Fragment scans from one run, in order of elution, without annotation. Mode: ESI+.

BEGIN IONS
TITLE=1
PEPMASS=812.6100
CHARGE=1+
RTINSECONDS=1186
183.9673 100
184.9622 15
367.1005 7
769.2811 13
END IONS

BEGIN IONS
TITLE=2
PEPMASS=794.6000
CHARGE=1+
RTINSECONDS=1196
183.9987 100
184.9838 4
611.4506 11
734.5719 3
735.4288 48
736.4761 2
END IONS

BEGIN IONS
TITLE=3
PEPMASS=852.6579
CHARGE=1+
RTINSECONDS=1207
310.6747 4
464.4723 6
465.3486 3
478.3909 3
490.4449 6
504.4549 4
506.4240 13
522.6883 4
548.3997 4
550.3864 17
565.6702 3
609.4390 6
610.2556 3
625.6724 3
654.3397 3
669.6490 19
688.7510 6
709.2612 3
711.3832 9
735.6022 13
768.5994 3
770.6601 5
775.5624 3
792.3705 10
793.5825 31
794.5887 100
796.7490 3
803.6331 7
805.3014 5
817.4947 6
818.4760 4
823.4395 14
832.5244 4
833.5732 5
834.6317 10
852.6609 45
END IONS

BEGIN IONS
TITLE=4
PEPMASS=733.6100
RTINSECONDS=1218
124.9997 2
184.0734 100
185.0770 25
186.0777 11
END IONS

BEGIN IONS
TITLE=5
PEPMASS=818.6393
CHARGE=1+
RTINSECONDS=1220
183.9794 39
478.2736 6
479.2842 2
504.4897 3
506.3781 2
526.3993 3
529.3033 2
676.2071 5
677.1013 5
689.7100 10
690.4966 5
758.5663 4
759.4558 29
760.4737 100
788.0158 2
END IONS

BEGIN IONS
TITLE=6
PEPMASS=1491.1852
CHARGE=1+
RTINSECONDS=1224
713.6106 3
731.5074 54
745.5275 4
760.4850 86
774.5075 8
943.5101 100
END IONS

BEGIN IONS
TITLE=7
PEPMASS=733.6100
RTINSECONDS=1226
184.0291 100
185.0543 36
186.0554 10
715.6115 17
END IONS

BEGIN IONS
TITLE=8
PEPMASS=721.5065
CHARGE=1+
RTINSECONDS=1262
184.2229 48
269.1826 8
280.2868 59
282.2838 24
283.2651 25
345.2632 6
420.4863 8
446.5198 19
481.1089 38
483.1788 11
485.4481 27
566.6364 35
574.5930 16
579.4791 18
580.4605 29
596.5200 17
597.5284 93
604.3739 14
632.6068 13
637.4570 7
647.4559 25
656.3236 62
658.6673 13
661.4672 70
663.4554 89
664.4022 13
665.4487 10
677.4944 16
703.5098 47
704.1909 100
END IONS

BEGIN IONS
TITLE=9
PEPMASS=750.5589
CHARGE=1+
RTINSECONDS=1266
95.0854 3
119.0859 3
121.1015 3
125.0004 3
133.1008 2
146.9820 98
147.9852 3
184.0737 71
185.0774 15
186.0776 4
203.1762 2
359.2581 2
361.2744 11
387.2886 5
390.2760 6
465.2270 4
495.2664 52
551.3294 100
603.5360 14
604.5396 28
607.3926 69
625.5170 18
626.5212 39
663.4531 16
END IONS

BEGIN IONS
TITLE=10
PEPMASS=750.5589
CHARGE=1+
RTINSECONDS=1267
184.1108 7
361.3470 3
364.2559 2
390.2686 14
392.2833 5
603.5359 3
604.6249 2
607.3270 10
625.5777 63
626.5098 57
663.4229 100
732.5538 3
END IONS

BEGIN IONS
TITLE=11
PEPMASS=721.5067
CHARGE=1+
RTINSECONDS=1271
124.9996 3
184.0734 100
185.0770 30
186.0779 19
319.1936 7
506.3603 5
END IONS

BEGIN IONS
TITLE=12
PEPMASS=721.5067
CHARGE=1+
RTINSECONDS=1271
184.0480 100
185.0456 30
186.0888 16
479.3049 3
480.4628 8
481.3953 5
482.3419 5
502.3552 4
506.2871 42
507.4836 3
580.0049 3
596.4919 3
597.5736 11
617.3332 3
639.5422 4
646.8340 3
655.5320 3
656.3973 7
661.4028 3
691.5085 3
703.4163 12
712.1259 4
END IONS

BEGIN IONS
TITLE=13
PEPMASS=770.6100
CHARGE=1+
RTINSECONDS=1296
183.9713 43
364.1930 5
407.2228 4
504.2602 3
629.4625 100
709.6140 6
710.4537 46
711.4153 15
END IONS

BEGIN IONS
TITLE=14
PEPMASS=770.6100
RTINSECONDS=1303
184.0141 100
364.1829 3
502.3066 9
508.3369 2
629.5170 53
710.4894 12
711.5382 3
END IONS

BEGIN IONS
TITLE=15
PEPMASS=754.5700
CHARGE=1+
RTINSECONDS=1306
184.0047 3
295.2646 2
361.1938 18
362.1922 30
363.1968 18
392.2026 66
393.2141 100
394.2072 53
613.4356 4
735.5062 9
736.4821 35
END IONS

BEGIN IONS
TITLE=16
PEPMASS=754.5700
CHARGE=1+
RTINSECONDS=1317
183.9630 2
295.3359 2
361.2067 17
362.2343 28
363.2184 17
390.2714 3
392.2307 67
393.2307 100
394.2220 50
416.2198 4
418.2399 3
574.4839 4
613.4673 70
735.5214 6
736.5004 27
END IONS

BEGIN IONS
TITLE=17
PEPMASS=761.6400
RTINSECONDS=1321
183.9822 100
184.9916 31
185.9729 8
742.5980 3
743.5477 13
END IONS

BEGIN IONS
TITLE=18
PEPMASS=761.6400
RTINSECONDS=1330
184.0414 100
185.0150 30
186.0555 9
742.6471 4
743.6248 19
END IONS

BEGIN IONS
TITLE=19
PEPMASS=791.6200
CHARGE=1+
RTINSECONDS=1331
124.9999 4
184.0736 100
185.0771 29
186.0779 18
END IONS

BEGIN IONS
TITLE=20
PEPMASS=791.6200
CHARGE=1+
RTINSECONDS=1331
183.9660 100
184.9612 29
185.9522 15
576.6035 2
760.4921 6
761.8611 19
762.5165 2
END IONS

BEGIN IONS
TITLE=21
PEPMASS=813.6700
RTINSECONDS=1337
184.0109 100
185.0081 25
185.9724 4
753.4460 3
794.5770 10
795.5905 14
END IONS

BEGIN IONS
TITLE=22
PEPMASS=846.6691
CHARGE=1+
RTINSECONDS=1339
104.1068 3
124.9997 4
146.9820 11
184.0735 100
530.3627 3
624.5712 3
641.5903 4
663.5711 9
787.5612 11
END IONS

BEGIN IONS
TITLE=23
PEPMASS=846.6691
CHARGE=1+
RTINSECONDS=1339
184.0497 8
506.3355 4
530.3787 7
531.4164 3
663.5293 5
691.8048 2
703.8904 2
732.7072 2
774.6050 2
781.6708 2
784.4754 2
786.5351 5
787.5383 100
788.5645 35
807.7192 16
808.7236 4
810.7054 2
814.3442 3
816.2474 30
817.1550 7
818.0535 3
828.7846 8
833.6364 4
834.6683 2
837.3372 4
END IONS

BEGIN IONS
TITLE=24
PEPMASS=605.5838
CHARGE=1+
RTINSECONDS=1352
299.2798 88
300.2339 4
346.3593 79
569.5957 6
570.5548 98
586.7218 3
588.4858 100
END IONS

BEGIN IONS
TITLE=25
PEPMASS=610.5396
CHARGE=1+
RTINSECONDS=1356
283.3177 5
299.3041 1
311.2373 1
312.2677 2
321.2768 3
346.2995 2
355.0579 1
367.3589 1
368.2926 11
575.6121 1
591.5403 1
592.6555 1
593.5438 1
610.5363 100
END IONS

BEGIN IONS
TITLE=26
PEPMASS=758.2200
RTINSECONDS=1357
147.0658 7
149.0450 10
184.0735 100
207.0326 3
221.0846 13
225.0431 5
239.0953 3
281.0512 31
299.0619 13
341.0181 20
355.0703 14
359.0288 8
415.0370 17
429.0887 9
475.0031 2
503.1079 4
END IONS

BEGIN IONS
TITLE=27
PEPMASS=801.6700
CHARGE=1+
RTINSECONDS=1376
183.9894 100
184.9776 18
186.0049 3
782.5892 17
783.6069 9
END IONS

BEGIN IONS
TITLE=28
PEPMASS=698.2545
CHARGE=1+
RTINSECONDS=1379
147.0659 23
149.0452 34
167.0556 3
207.0328 33
209.0118 4
221.0848 100
225.0434 42
239.0953 19
281.0514 45
295.1034 33
299.0621 19
313.1137 2
341.0183 3
355.0704 9
369.1226 13
END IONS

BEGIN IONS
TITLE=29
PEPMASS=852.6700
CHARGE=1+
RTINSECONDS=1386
183.9867 95
184.9808 19
185.9421 7
546.4124 5
547.4554 4
630.5911 4
631.5708 3
667.5014 3
668.5445 4
669.5414 9
792.5100 44
793.5242 100
822.2324 50
823.1483 9
842.8455 6
END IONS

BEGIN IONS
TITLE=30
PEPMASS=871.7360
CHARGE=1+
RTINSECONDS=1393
268.3289 4
309.3145 6
503.5250 4
505.8497 3
567.4360 4
572.4556 5
633.2775 7
659.6870 4
670.4399 3
688.6439 36
712.4431 3
718.8528 5
727.3577 3
730.6306 8
742.7853 3
748.5741 8
771.3518 5
787.6277 8
799.5963 6
807.8082 3
811.7597 16
812.6609 43
813.5513 100
814.2186 6
825.6653 8
835.6948 8
836.7476 5
838.0455 9
839.9784 7
841.5118 4
842.5322 4
845.1185 4
852.6416 3
853.7974 36
854.5080 6
862.5401 4
END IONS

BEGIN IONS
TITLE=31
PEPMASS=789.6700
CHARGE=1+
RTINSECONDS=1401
184.0234 100
184.9920 23
186.0915 5
770.5882 11
771.6056 13
END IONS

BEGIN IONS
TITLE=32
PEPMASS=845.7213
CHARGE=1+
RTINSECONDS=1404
104.1069 18
184.0736 100
185.0772 10
186.0790 3
215.0320 4
216.0294 3
262.2536 4
264.2690 11
268.1327 4
369.9793 7
371.9774 3
390.3721 7
392.3878 3
429.2979 3
429.7958 4
430.2943 6
491.2883 6
491.7955 5
492.2908 5
520.8305 12
521.3314 24
521.8306 29
522.3312 6
612.6092 29
613.6125 16
630.6199 14
631.6238 7
637.3705 4
638.6226 11
639.3636 5
656.6346 5
766.5546 3
769.0683 3
797.5962 4
798.1057 4
816.5638 3
END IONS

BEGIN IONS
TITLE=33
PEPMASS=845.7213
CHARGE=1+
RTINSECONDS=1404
183.9728 7
268.0924 3
269.0974 3
521.1231 6
521.9634 11
530.1121 34
530.9998 31
612.4581 8
613.5621 3
630.5836 45
631.5494 24
632.4817 4
638.6045 3
639.4140 3
656.6226 5
657.6189 4
745.5410 3
754.2675 9
761.5538 3
785.8812 6
786.5813 6
787.5378 4
799.8066 2
806.5007 8
807.2838 17
809.8126 4
810.6985 2
813.6396 4
814.6990 4
815.9793 71
816.6662 42
827.5936 23
828.8133 4
836.3284 100
837.1981 41
END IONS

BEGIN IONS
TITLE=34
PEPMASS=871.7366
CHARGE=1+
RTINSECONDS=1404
128.9945 6
133.0155 4
184.0733 100
185.0768 22
243.9504 5
260.0854 5
268.1302 14
362.4033 5
404.8273 5
520.9050 6
669.7056 6
688.5370 5
688.5900 4
752.5693 15
805.0923 6
812.5945 7
END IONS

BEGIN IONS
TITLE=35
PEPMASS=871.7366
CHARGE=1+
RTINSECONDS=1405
184.0207 10
268.2956 12
307.3684 4
526.4216 5
573.5732 4
597.4756 6
612.6605 6
613.3489 6
688.6994 25
701.1631 6
701.9083 4
748.5660 6
752.3814 5
776.3505 5
784.6741 5
786.7568 5
787.6293 9
794.9959 5
795.8516 13
809.6485 5
811.8957 49
812.6460 98
813.6009 94
822.0531 8
825.6229 6
826.6279 8
828.7663 4
829.7816 4
835.6979 7
839.7428 11
841.5235 15
842.5552 7
852.7870 8
853.8755 100
854.7289 31
863.5632 8
END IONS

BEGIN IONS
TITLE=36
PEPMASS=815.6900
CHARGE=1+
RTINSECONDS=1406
184.0379 100
185.0186 28
185.9900 9
797.6172 27
END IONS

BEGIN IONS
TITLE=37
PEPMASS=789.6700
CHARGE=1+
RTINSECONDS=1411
184.0163 100
184.9889 19
185.9638 5
770.6669 9
771.6288 14
END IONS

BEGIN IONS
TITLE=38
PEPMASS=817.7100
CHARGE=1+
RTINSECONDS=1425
183.9831 100
184.9758 30
186.0168 9
757.6453 2
787.3224 3
798.5845 4
799.6395 16
800.5468 3
END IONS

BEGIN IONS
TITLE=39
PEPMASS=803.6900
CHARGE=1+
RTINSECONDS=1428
183.9754 100
184.9352 20
185.9323 3
784.5526 19
785.5597 9
END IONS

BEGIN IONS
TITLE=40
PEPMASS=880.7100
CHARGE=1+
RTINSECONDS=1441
184.0139 100
184.9978 22
186.0661 6
592.4708 3
593.4907 5
594.4531 2
820.6663 3
862.7319 2
END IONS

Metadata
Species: Homo sapiens
Instrument: LTQ Velos ETD
Method: LC-MS/MS lipidomics positive mode
Clinical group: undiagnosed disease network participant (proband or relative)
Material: blood plasma
Project: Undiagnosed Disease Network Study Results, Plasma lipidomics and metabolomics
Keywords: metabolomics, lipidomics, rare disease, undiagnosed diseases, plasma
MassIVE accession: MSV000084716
